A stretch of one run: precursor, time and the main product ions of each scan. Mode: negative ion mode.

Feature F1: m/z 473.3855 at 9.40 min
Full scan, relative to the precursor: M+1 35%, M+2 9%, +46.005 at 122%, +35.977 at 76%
473.3856 100
407.2691 25

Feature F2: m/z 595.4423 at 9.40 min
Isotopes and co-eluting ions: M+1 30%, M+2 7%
534.3582 62
533.3517 97
161.0986 62
126.9039 100

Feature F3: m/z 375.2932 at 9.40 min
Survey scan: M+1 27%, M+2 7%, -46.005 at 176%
281.2502 100

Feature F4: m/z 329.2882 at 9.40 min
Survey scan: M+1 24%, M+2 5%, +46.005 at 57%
329.2885 100
315.2589 4
313.2570 7
312.2770 3
311.2808 9
282.2503 15
269.2475 14
255.2354 4

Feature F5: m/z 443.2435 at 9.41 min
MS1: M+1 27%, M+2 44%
281.2483 100

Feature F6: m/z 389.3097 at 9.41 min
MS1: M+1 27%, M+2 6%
329.2885 100

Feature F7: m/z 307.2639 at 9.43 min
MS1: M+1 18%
307.2646 100

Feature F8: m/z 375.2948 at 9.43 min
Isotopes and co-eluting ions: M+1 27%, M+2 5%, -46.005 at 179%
281.2500 100

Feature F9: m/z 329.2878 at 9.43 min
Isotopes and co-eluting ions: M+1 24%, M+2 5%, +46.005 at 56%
329.2891 100
313.2531 9
312.2827 4
311.2780 12
282.2504 6
270.2523 3
269.2476 26
236.1047 3

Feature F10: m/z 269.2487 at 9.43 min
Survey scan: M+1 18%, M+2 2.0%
269.2484 100

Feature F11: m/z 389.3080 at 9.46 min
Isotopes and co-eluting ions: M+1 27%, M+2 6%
329.2893 100

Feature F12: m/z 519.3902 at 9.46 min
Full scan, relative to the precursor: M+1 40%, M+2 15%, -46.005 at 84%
473.3861 100

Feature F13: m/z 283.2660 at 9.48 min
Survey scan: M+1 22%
283.2639 58
283.0940 7
282.2527 100

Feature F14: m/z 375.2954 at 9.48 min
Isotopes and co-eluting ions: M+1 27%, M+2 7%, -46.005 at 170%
281.2462 100
220.1392 30

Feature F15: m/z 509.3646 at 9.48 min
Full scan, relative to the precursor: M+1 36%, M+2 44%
255.2308 63
126.9074 100

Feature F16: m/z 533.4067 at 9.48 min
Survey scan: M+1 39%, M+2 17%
475.3830 6
474.3863 33
473.3846 100
126.9048 30

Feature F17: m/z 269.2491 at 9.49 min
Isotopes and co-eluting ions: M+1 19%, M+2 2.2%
269.2489 100

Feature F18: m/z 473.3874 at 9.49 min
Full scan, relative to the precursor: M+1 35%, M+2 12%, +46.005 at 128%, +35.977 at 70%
473.3873 100
261.9068 10
219.0887 12

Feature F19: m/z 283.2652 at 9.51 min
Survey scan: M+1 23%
283.2651 63
282.2528 100

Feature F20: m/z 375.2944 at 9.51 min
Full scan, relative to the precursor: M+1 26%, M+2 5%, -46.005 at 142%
281.2498 100

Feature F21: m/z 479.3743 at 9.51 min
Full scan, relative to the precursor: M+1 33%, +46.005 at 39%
257.1498 100

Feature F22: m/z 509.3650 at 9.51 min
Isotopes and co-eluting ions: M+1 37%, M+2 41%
239.0775 100
126.9035 100

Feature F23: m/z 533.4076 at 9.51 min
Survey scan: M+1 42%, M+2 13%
475.3827 6
474.3877 50
474.2253 5
473.3855 100
126.9045 37

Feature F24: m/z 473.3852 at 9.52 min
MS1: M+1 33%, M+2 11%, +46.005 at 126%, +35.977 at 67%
473.3864 100
457.3503 19

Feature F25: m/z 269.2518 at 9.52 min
269.2500 100

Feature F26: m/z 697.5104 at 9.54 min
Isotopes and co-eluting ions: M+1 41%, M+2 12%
126.9056 100

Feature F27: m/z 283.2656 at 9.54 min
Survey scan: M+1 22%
283.2645 100
221.0631 12

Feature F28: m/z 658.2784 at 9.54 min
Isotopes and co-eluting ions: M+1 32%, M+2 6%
196.8389 3
126.9052 100
116.9211 2

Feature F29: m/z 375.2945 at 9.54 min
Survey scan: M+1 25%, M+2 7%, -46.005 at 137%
281.2500 100

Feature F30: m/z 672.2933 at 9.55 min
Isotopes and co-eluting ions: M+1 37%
670.4631 9
612.3267 9
432.0352 7
284.2601 20
227.2001 8
126.9056 100

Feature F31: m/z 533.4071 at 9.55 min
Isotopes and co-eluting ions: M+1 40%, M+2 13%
475.3811 8
474.3850 35
474.3594 7
473.3852 100
457.3491 6
126.9049 23

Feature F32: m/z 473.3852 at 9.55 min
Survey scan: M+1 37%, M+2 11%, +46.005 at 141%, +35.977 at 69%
473.3847 100
457.3594 21

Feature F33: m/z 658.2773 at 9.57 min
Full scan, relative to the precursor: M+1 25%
126.9050 100

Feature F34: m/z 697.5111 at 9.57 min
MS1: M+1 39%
126.9046 100

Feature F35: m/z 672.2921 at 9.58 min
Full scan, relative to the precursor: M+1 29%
670.4639 11
284.2564 42
264.9930 10
172.9102 11
126.9049 100

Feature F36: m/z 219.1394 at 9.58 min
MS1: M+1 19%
219.1400 100

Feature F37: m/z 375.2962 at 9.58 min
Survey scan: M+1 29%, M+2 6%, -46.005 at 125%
281.2520 43
281.2422 100
139.0470 31

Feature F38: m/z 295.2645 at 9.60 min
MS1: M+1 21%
295.2638 100

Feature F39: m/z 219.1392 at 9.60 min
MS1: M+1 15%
219.1402 100

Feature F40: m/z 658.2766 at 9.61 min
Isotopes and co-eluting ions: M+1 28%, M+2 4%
126.9043 100

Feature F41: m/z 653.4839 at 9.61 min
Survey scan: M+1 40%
591.4703 42
282.2811 57
126.9046 100

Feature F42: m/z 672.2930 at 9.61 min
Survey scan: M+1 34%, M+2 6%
488.2600 17
448.2436 23
284.2596 55
126.9027 100

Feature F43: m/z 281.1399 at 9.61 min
281.2492 100

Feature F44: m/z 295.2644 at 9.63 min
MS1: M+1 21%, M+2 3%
295.2640 100
198.9656 2

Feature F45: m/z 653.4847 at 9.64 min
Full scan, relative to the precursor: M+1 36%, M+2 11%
323.2520 23
126.9042 100

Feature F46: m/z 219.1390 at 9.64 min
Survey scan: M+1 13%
219.1424 100
219.1310 78

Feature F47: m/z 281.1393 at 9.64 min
206.0820 83
117.1684 100

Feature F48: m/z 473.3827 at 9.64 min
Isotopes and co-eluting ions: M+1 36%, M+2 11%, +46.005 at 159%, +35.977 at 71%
473.3846 100
473.2943 22

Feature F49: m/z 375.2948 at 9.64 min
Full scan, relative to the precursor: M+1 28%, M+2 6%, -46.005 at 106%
281.2513 100

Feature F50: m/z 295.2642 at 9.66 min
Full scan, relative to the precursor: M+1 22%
295.2648 100

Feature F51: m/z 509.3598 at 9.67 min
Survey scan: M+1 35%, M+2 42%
126.9071 100

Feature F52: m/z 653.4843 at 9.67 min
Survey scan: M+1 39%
409.2689 41
126.9062 100

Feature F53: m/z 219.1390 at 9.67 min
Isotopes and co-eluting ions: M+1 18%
219.1401 100
168.8512 66

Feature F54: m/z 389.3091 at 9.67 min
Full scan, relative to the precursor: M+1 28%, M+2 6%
329.2903 92
295.2655 100

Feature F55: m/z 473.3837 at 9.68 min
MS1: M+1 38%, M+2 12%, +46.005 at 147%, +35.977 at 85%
473.3849 100
473.2736 23

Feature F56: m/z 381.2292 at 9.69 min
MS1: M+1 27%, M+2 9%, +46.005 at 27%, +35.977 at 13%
381.2335 100
311.1544 40

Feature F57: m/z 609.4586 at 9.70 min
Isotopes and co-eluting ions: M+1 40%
533.3522 79
281.2603 20
281.2488 100

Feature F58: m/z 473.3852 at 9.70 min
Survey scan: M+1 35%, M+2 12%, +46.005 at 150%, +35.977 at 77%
473.3857 100

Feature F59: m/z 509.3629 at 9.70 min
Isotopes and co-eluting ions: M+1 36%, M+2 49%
349.1220 65
126.9049 100

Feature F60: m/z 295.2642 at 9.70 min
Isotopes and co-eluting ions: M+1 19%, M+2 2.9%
295.2641 100
277.2562 3

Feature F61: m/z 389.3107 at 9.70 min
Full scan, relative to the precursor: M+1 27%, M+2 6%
329.2852 76
295.2663 100

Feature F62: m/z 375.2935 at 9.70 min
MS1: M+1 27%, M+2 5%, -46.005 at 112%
281.2486 100

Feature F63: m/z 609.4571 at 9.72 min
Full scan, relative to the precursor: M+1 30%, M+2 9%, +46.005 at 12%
533.3550 73
281.2492 100
141.0537 21
126.9047 45

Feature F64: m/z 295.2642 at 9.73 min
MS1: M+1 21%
295.2651 100

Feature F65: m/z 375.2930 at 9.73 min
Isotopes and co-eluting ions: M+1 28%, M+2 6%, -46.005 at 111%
281.2534 100

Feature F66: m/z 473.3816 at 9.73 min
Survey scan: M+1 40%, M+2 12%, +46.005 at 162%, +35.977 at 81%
473.3853 100
473.2929 30

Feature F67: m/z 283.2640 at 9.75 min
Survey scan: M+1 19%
283.2652 59
282.2526 100

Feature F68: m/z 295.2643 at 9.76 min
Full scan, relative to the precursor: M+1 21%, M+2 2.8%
295.2653 100
221.1518 2

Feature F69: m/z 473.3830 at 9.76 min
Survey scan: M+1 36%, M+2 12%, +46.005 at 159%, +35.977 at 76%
473.3839 100
330.2846 12
219.0916 12

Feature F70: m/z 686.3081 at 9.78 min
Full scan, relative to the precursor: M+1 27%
641.5712 32
604.3480 24
126.9046 100

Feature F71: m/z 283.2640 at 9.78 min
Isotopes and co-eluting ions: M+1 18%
283.2629 100
219.0874 10

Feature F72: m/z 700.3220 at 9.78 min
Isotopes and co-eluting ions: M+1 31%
642.5780 36
641.5683 71
516.2918 8
496.2788 9
476.2758 23
370.3063 9
369.3006 100
313.2968 18
312.2915 56
110.9755 10

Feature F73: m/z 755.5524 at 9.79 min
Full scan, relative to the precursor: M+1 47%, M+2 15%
281.2496 100
126.9035 83

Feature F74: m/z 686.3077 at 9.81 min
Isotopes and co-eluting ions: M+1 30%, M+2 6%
642.5717 67
641.5776 100
343.0189 70
312.2904 80
126.9028 55

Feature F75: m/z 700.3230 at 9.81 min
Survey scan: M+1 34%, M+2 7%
642.5757 24
641.5715 62
516.2880 15
476.2774 10
370.3046 23
369.3008 100
313.2956 14
312.2896 60
264.9892 15
126.9054 11

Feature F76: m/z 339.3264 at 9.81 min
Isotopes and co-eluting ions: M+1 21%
339.3286 100

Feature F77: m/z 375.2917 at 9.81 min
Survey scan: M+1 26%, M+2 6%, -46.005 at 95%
281.2505 100

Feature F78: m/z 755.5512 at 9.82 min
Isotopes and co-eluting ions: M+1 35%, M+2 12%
281.2538 21
126.9051 100
112.9851 23

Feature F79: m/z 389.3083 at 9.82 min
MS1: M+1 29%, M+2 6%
329.2850 100

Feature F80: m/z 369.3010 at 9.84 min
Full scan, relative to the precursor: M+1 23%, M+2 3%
100.0131 100

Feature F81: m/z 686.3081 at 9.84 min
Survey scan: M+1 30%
641.5676 79
456.2747 19
313.2916 21
312.2917 100
126.9060 61

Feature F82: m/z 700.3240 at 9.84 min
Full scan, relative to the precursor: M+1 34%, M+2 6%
642.5701 17
641.5723 40
516.2863 14
496.2805 6
477.2813 8
476.2743 15
370.3032 9
369.3006 48
313.2898 16
312.2914 100

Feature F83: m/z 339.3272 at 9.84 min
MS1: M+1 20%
339.3222 100

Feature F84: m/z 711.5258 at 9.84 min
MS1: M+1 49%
126.9043 100

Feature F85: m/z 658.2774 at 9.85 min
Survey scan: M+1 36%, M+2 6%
612.3359 19
313.2897 31
312.2914 21
126.9061 100

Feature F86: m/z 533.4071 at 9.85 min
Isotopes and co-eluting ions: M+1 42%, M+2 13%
475.3813 8
475.3282 5
474.3875 42
473.3859 100
428.7204 5
219.0848 4
126.9046 14

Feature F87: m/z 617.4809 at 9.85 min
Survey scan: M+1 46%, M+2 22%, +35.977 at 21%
617.4760 23
602.4599 21
601.4487 60
533.3633 21
532.3655 17
531.3721 44
365.1805 19
363.1844 100
197.1543 14
126.9042 79

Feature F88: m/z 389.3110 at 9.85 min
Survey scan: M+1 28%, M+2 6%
329.2852 100

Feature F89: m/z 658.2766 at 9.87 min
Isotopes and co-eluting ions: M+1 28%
428.2393 46
312.2878 40
284.2561 40
280.9849 27
126.9057 100

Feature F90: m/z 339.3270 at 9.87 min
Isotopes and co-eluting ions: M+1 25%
339.3286 100

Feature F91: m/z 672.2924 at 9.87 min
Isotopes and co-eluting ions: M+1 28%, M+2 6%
448.2469 13
428.2392 14
339.3250 30
285.2635 16
284.2596 100
126.9056 57

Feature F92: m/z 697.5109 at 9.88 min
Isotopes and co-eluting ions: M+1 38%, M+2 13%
534.3405 28
496.2778 54
456.2679 38
369.2996 64
339.3247 35
335.9789 35
312.2907 100
305.0073 38
126.9026 90

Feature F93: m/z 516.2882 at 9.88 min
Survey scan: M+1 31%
374.2570 100

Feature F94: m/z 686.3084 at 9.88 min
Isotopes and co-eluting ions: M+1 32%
642.5753 26
641.5690 64
516.2862 19
477.2783 23
476.2776 21
313.2952 31
312.2877 100
126.9043 44

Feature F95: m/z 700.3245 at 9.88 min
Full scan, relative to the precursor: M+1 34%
642.5704 15
641.5721 44
517.2860 9
516.2885 12
496.2816 14
476.2744 16
456.2668 10
369.3019 11
313.2946 19
312.2908 100

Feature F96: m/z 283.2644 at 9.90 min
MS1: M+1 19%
283.2644 100
265.2443 1

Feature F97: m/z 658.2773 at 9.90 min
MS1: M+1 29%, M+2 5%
492.6899 21
313.2915 24
312.2917 42
284.2614 61
126.9057 100

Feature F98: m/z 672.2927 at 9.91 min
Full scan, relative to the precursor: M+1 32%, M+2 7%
613.3237 16
611.3267 20
488.2599 31
468.2518 36
448.2440 29
428.2386 25
285.2630 42
284.2592 100
126.9045 56
117.9580 14

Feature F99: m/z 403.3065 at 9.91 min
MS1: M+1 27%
284.2669 100

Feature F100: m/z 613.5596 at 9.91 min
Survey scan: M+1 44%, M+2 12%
284.2686 17
283.2643 100

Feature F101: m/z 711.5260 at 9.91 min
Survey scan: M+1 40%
381.3357 95
253.2179 100

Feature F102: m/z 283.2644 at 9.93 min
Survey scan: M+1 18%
283.2850 1
283.2642 100

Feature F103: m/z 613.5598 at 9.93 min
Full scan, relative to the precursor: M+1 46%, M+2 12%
284.2677 15
283.2645 100

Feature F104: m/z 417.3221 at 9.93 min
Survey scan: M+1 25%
126.9031 100

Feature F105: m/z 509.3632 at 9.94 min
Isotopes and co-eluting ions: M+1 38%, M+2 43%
509.3657 96
312.1102 100

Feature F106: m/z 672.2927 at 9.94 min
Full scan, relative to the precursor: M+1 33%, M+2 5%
611.3418 18
468.2502 45
449.2661 19
448.2401 25
428.2358 18
285.2624 18
284.2596 100
283.2642 18
126.9056 58

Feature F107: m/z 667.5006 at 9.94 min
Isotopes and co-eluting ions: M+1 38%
619.4926 29
365.1703 34
308.2597 26
299.0435 29
126.9056 100
116.9284 31

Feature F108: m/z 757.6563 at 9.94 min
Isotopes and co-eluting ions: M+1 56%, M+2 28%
473.3871 7
284.2655 9
283.2647 100
126.9063 3
116.9290 4

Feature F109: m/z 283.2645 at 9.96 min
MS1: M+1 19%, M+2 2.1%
283.2646 100
265.2546 1

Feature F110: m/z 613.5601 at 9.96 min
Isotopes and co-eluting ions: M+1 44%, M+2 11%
284.2686 15
283.2646 100

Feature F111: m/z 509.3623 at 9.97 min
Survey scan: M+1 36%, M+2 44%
429.6531 100

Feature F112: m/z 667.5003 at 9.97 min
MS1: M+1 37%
619.4818 86
533.3723 79
365.1605 45
284.2662 45
283.2618 100
126.9049 97

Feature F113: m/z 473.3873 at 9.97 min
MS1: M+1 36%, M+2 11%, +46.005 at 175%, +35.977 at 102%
473.3865 100
219.0826 13

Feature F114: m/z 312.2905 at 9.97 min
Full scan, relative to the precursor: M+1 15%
311.1688 100

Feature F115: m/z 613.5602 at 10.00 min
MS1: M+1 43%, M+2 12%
284.2686 18
283.2647 100

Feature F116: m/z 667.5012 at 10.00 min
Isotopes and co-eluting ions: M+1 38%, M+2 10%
621.4867 26
619.4824 26
603.4545 31
533.3513 30
283.2640 45
126.9059 100

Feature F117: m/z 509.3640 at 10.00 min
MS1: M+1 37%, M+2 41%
363.1841 100

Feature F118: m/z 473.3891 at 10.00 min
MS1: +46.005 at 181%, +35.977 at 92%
473.3849 100
457.3490 13
219.0856 21
144.6721 13

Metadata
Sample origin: Asparagopsis taxiformis
Acquired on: Bruker timsTOF
Time: Winter
Sampling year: 2021
Material: gametophyte thalli
Sample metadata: month: 12
Data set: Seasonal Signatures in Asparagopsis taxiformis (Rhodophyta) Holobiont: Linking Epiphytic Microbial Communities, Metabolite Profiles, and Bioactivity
